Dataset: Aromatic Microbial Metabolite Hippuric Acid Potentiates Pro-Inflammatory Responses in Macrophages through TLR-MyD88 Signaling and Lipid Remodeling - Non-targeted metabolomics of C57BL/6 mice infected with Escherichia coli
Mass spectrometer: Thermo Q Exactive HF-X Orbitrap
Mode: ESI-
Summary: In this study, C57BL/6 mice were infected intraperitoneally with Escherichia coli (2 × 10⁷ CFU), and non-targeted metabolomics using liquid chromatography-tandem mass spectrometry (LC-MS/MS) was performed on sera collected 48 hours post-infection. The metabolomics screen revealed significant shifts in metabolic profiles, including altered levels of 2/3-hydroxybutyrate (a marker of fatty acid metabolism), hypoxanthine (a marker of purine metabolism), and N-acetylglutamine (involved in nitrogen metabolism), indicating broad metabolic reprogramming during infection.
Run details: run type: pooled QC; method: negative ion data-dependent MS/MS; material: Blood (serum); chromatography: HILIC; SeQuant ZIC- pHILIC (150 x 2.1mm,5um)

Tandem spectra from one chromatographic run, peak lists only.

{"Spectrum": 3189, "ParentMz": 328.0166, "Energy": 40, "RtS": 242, "mz_array": [99.9259, 116.9286, 304.2509], "intensity_array": [47, 999, 55]}

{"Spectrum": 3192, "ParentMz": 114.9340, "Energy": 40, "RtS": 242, "mz_array": [52.4838, 73.8187, 74.2935, 97.9313, 114.9341], "intensity_array": [18, 18, 17, 322, 999]}

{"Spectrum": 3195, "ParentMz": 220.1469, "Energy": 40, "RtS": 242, "mz_array": [55.0362, 55.0441, 55.0470, 148.0531, 148.9904, 202.8519, 205.1234, 220.1471], "intensity_array": [12, 11, 10, 68, 11, 13, 297, 999]}

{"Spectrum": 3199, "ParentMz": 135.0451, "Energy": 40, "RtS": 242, "mz_array": [99.9257, 135.0455], "intensity_array": [999, 525]}

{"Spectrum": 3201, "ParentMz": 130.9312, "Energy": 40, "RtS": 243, "mz_array": [57.8780, 83.9142, 91.9761, 130.9310], "intensity_array": [130, 133, 113, 999]}

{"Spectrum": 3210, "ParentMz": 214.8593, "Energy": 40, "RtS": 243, "mz_array": [114.9340, 116.9285, 126.9299, 142.9250, 153.1279, 158.9197, 173.0927, 197.8567, 214.8596], "intensity_array": [353, 329, 373, 110, 47, 45, 38, 999, 642]}

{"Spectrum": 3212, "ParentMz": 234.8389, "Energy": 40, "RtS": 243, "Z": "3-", "mz_array": [55.0186, 57.0344, 59.0137, 71.0138, 72.9930, 75.0087, 83.0137, 85.0295, 87.0086, 95.0139, 99.0085, 112.0166, 113.0245, 117.0193, 129.0194, 157.0142, 173.0817, 175.0612, 190.8492, 217.0721, 220.1471], "intensity_array": [60, 178, 97, 92, 66, 999, 48, 762, 60, 107, 46, 38, 307, 32, 81, 58, 58, 60, 181, 124, 339]}

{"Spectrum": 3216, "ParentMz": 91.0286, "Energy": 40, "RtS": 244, "mz_array": [59.9671, 74.9908, 91.0288], "intensity_array": [62, 999, 57]}

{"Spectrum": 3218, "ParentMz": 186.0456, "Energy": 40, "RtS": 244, "mz_array": [71.0139, 114.0245, 186.0457], "intensity_array": [38, 769, 999]}

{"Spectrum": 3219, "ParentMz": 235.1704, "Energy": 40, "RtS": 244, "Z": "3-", "mz_array": [55.0188, 57.0344, 59.0136, 71.0138, 72.9929, 75.0088, 83.0138, 85.0296, 87.0085, 95.0140, 99.0086, 112.0167, 113.0245, 129.0194, 157.0139, 173.0822, 175.0613, 190.8487, 217.0724, 220.1471], "intensity_array": [56, 185, 70, 92, 55, 999, 45, 709, 51, 112, 52, 35, 296, 68, 66, 54, 71, 88, 126, 385]}

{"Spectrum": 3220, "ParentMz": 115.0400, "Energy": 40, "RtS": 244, "mz_array": [52.7893, 97.9314], "intensity_array": [46, 999]}

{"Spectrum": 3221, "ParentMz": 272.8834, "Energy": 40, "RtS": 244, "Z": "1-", "mz_array": [99.9259, 116.9286, 254.8730, 272.8835], "intensity_array": [33, 999, 30, 330]}

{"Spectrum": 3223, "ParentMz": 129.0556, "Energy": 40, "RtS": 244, "mz_array": [51.7922, 59.4967, 74.1187, 75.7362, 78.1967, 82.4108], "intensity_array": [852, 808, 780, 785, 999, 859]}

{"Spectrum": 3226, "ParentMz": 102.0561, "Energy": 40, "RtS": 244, "mz_array": [59.0138, 60.0221, 73.0296, 102.0561], "intensity_array": [228, 209, 635, 999]}

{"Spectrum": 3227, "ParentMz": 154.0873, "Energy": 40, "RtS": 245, "mz_array": [66.0096, 85.0043, 110.0611, 127.0265, 154.0873], "intensity_array": [64, 331, 42, 467, 999]}

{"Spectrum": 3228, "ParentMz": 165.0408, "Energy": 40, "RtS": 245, "mz_array": [74.9905, 91.0219, 93.0012, 121.0294, 147.8924, 149.0095, 165.0412], "intensity_array": [106, 42, 35, 180, 102, 999, 201]}

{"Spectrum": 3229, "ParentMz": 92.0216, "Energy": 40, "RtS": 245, "mz_array": [59.9672, 60.9668, 74.9908, 75.9902, 75.9944, 92.0210], "intensity_array": [105, 110, 269, 999, 161, 91]}

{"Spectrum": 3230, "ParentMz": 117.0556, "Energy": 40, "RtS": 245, "mz_array": [99.9259], "intensity_array": [999]}

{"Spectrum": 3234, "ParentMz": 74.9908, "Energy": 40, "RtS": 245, "mz_array": [52.3750, 55.7512, 59.9672, 74.9908], "intensity_array": [66, 58, 779, 999]}

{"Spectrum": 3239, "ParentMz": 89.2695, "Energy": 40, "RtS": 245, "mz_array": [53.5294, 54.0627, 60.7932, 65.7474], "intensity_array": [999, 848, 777, 751]}

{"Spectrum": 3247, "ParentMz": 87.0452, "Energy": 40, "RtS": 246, "mz_array": [57.4313, 66.8673, 70.1904, 87.0452], "intensity_array": [70, 77, 71, 999]}

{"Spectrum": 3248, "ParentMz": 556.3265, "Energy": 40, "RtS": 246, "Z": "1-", "mz_array": [60.9534, 78.9590, 96.0595, 125.0010, 129.8857, 152.9960, 180.0199, 210.2269, 255.2335, 409.2348], "intensity_array": [258, 968, 254, 683, 271, 870, 286, 301, 999, 485]}

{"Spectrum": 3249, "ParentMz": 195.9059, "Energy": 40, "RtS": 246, "mz_array": [107.0138, 116.9286, 117.9286, 125.0241, 135.0088, 153.0193, 160.8925, 177.8954, 178.9034, 181.0018, 195.9061], "intensity_array": [30, 40, 82, 33, 159, 70, 52, 805, 112, 486, 999]}

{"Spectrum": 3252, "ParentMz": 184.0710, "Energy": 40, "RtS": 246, "mz_array": [120.0208, 140.0815, 156.8909, 156.9372, 184.0711], "intensity_array": [92, 999, 105, 173, 772]}

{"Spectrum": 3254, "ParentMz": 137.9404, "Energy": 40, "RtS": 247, "mz_array": [64.9771, 79.9305, 108.0217, 111.9374, 137.9397], "intensity_array": [44, 44, 999, 278, 105]}

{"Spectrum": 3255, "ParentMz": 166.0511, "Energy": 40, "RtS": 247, "mz_array": [79.9574, 80.9652, 166.0544], "intensity_array": [598, 44, 999]}

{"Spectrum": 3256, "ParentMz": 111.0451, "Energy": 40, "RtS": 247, "mz_array": [79.9566, 83.0137], "intensity_array": [999, 882]}

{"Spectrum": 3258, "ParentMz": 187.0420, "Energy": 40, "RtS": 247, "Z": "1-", "mz_array": [71.0139, 107.0502, 115.0209, 187.0421], "intensity_array": [41, 32, 999, 964]}

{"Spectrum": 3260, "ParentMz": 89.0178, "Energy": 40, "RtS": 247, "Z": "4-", "mz_array": [54.2504, 66.2803, 71.0140, 85.6009, 110.6661, 113.2877, 116.3049, 161.0225, 227.3548, 304.2587, 309.0613], "intensity_array": [389, 464, 573, 529, 486, 453, 462, 482, 999, 928, 475]}

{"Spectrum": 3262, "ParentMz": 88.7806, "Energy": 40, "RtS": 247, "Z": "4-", "mz_array": [54.2985, 60.6930, 74.6886, 213.2626, 229.8859, 261.0420], "intensity_array": [693, 721, 710, 824, 999, 857]}

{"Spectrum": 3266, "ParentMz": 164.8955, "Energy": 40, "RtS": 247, "mz_array": [74.9908, 91.0220, 121.0296, 147.8927, 149.0096, 164.8957], "intensity_array": [63, 29, 132, 68, 804, 999]}

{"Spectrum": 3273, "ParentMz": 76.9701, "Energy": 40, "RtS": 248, "mz_array": [59.9673, 59.9850, 61.9637, 76.9701], "intensity_array": [23, 9, 6, 999]}

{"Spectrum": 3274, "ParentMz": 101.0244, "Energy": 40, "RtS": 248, "mz_array": [57.0346], "intensity_array": [999]}

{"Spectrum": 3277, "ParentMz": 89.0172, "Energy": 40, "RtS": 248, "mz_array": [67.0928, 71.0138], "intensity_array": [755, 999]}

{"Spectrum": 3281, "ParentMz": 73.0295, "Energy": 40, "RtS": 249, "mz_array": [72.9933, 73.0295], "intensity_array": [19, 999]}

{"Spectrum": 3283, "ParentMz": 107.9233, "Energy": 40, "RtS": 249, "mz_array": [99.9258, 100.9259], "intensity_array": [999, 52]}

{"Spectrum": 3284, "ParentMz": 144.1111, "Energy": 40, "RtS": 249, "mz_array": [83.1606, 88.2580, 99.9262, 144.1117], "intensity_array": [181, 198, 999, 477]}

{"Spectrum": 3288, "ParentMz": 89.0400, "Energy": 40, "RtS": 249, "mz_array": [56.0335, 71.0140, 87.0090], "intensity_array": [686, 999, 805]}

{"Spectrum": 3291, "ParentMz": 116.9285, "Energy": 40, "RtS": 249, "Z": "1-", "mz_array": [100.9259], "intensity_array": [999]}

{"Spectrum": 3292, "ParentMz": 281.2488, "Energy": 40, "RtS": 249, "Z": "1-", "mz_array": [70.3112, 281.2489], "intensity_array": [11, 999]}
